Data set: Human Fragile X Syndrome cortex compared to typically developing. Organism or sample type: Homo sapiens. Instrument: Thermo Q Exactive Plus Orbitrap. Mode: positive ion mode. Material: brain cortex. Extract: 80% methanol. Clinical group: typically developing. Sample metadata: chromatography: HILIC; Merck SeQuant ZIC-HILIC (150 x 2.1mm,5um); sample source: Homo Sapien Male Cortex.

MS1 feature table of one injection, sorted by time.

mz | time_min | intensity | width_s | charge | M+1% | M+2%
186.185 | 2.91 | 4.6e4 | 33 | - | - | -
184.133 | 2.91 | 3.5e4 | 13 | - | - | -
174.058 | 2.94 | 5.5e5 | 59 | - | - | -
92.037 | 2.94 | 4.7e5 | 183 | - | - | -
178.035 | 2.94 | 5.8e4 | 17 | - | - | -
119.086 | 2.96 | 5.0e5 | 14 | - | - | -
123.010 | 2.96 | 1.2e5 | 19 | - | - | -
89.071 | 2.96 | 1.2e5 | 46 | - | - | -
194.065 | 2.96 | 1.0e5 | 52 | - | - | -
113.071 | 2.96 | 8.2e4 | 96 | - | - | -
159.157 | 2.96 | 7.6e4 | 118 | - | - | -
324.216 | 2.96 | 4.4e4 | 13 | - | - | -
123.061 | 2.99 | 5.0e5 | 12 | - | - | -
123.048 | 2.99 | 3.0e5 | 10 | - | - | -
123.047 | 2.99 | 1.9e5 | 17 | - | - | -
123.067 | 2.99 | 1.6e5 | 17 | - | - | -
116.062 | 2.99 | 7.0e4 | 126 | - | - | -
229.235 | 2.99 | 4.9e4 | 28 | - | - | -
226.118 | 2.99 | 4.2e4 | 9 | - | - | -
300.155 | 2.99 | 4.0e4 | 12 | - | - | -
191.111 | 3.01 | 7.1e4 | 62 | - | - | -
206.084 | 3.01 | 5.8e4 | 23 | - | - | -
202.180 | 3.03 | 4.2e5 | 26 | 1 | 16 | -
119.060 | 3.03 | 2.2e5 | 17 | - | - | -
78.034 | 3.03 | 1.3e5 | 12 | - | - | -
79.042 | 3.03 | 1.0e5 | 16 | - | - | -
112.022 | 3.03 | 6.8e4 | 28 | - | - | -
130.065 | 3.03 | 5.0e4 | 23 | - | - | -
147.055 | 3.03 | 4.3e4 | 20 | - | - | -
92.058 | 3.03 | 4.2e4 | 22 | - | - | -
366.212 | 3.03 | 4.0e4 | 28 | - | - | -
168.069 | 3.06 | 6.5e5 | 6 | - | - | -
183.186 | 3.06 | 6.5e5 | 7 | - | - | -
159.100 | 3.06 | 5.7e5 | 6 | - | - | -
243.185 | 3.06 | 5.7e5 | 7 | - | - | -
435.166 | 3.06 | 5.0e5 | 12 | - | - | -
284.331 | 3.06 | 3.7e5 | 73 | 1 | 23 | -
278.038 | 3.06 | 3.3e5 | 20 | - | - | -
96.045 | 3.06 | 3.0e5 | 22 | - | - | -
156.042 | 3.06 | 2.9e5 | 9 | - | - | -
200.143 | 3.06 | 2.9e5 | 13 | - | - | -
423.130 | 3.06 | 2.8e5 | 9 | - | - | -
133.076 | 3.06 | 2.7e5 | 12 | - | - | -
137.107 | 3.06 | 2.6e5 | 12 | - | - | -
277.118 | 3.06 | 2.4e5 | 41 | - | - | -
213.138 | 3.06 | 2.4e5 | 9 | - | - | -
125.107 | 3.06 | 2.4e5 | 6 | - | - | -
290.074 | 3.06 | 2.3e5 | 10 | - | - | -
284.295 | 3.06 | 2.3e5 | 9 | - | - | -
169.134 | 3.06 | 2.3e5 | 9 | - | - | -
198.128 | 3.06 | 2.3e5 | 10 | - | - | -
368.425 | 3.06 | 2.2e5 | 62 | - | - | -
143.118 | 3.06 | 2.2e5 | 6 | - | - | -
127.123 | 3.06 | 2.2e5 | 9 | - | - | -
229.170 | 3.06 | 2.1e5 | 10 | - | - | -
153.139 | 3.06 | 1.5e5 | 19 | - | - | -
173.100 | 3.06 | 1.5e5 | 42 | - | - | -
192.138 | 3.06 | 1.4e5 | 77 | - | - | -
183.095 | 3.06 | 1.4e5 | 19 | - | - | -
191.085 | 3.06 | 1.4e5 | 27 | - | - | -
352.182 | 3.06 | 1.3e5 | 29 | - | - | -
267.134 | 3.06 | 1.2e5 | 100 | - | - | -
217.106 | 3.06 | 1.2e5 | 9 | - | - | -
150.077 | 3.06 | 1.1e5 | 17 | - | - | -
154.050 | 3.06 | 1.1e5 | 22 | - | - | -
237.196 | 3.06 | 1.1e5 | 9 | - | - | -
109.076 | 3.06 | 1.0e5 | 9 | - | - | -
131.118 | 3.06 | 1.0e5 | 152 | - | - | -
303.074 | 3.06 | 1.0e5 | 58 | - | - | -
120.102 | 3.06 | 9.8e4 | 27 | - | - | -
312.362 | 3.06 | 9.7e4 | 75 | - | - | -
167.093 | 3.06 | 9.4e4 | 27 | - | - | -
209.107 | 3.06 | 8.4e4 | 22 | - | - | -
198.112 | 3.06 | 8.1e4 | 39 | - | - | -
157.097 | 3.06 | 7.9e4 | 144 | - | - | -
136.112 | 3.06 | 7.8e4 | 20 | - | - | -
126.066 | 3.06 | 7.6e4 | 57 | - | - | -
298.274 | 3.06 | 7.4e4 | 45 | - | - | -
270.315 | 3.06 | 7.4e4 | 54 | - | - | -
105.034 | 3.06 | 7.1e4 | 46 | - | - | -
205.072 | 3.06 | 7.0e4 | 54 | - | - | -
175.062 | 3.06 | 6.9e4 | 51 | - | - | -
209.092 | 3.06 | 6.9e4 | 33 | - | - | -
232.169 | 3.06 | 6.6e4 | 62 | - | - | -
178.119 | 3.06 | 6.6e4 | 19 | - | - | -
235.119 | 3.06 | 6.4e4 | 35 | - | - | -
278.248 | 3.06 | 6.3e4 | 68 | - | - | -
198.185 | 3.06 | 6.0e4 | 54 | - | - | -
187.107 | 3.06 | 5.7e4 | 19 | - | - | -
166.123 | 3.06 | 5.6e4 | 49 | - | - | -
127.062 | 3.06 | 4.5e4 | 14 | - | - | -
136.039 | 3.08 | 5.3e5 | 16 | - | - | -
123.049 | 3.08 | 4.8e5 | 12 | - | - | -
247.107 | 3.08 | 1.2e5 | 49 | - | - | -
105.045 | 3.08 | 7.5e4 | 22 | - | - | -
262.074 | 3.08 | 6.0e4 | 41 | - | - | -
222.112 | 3.08 | 5.7e4 | 36 | - | - | -
170.093 | 3.11 | 6.5e4 | 36 | - | - | -
132.011 | 3.11 | 5.7e4 | 20 | - | - | -
196.133 | 3.11 | 5.2e4 | 20 | - | - | -
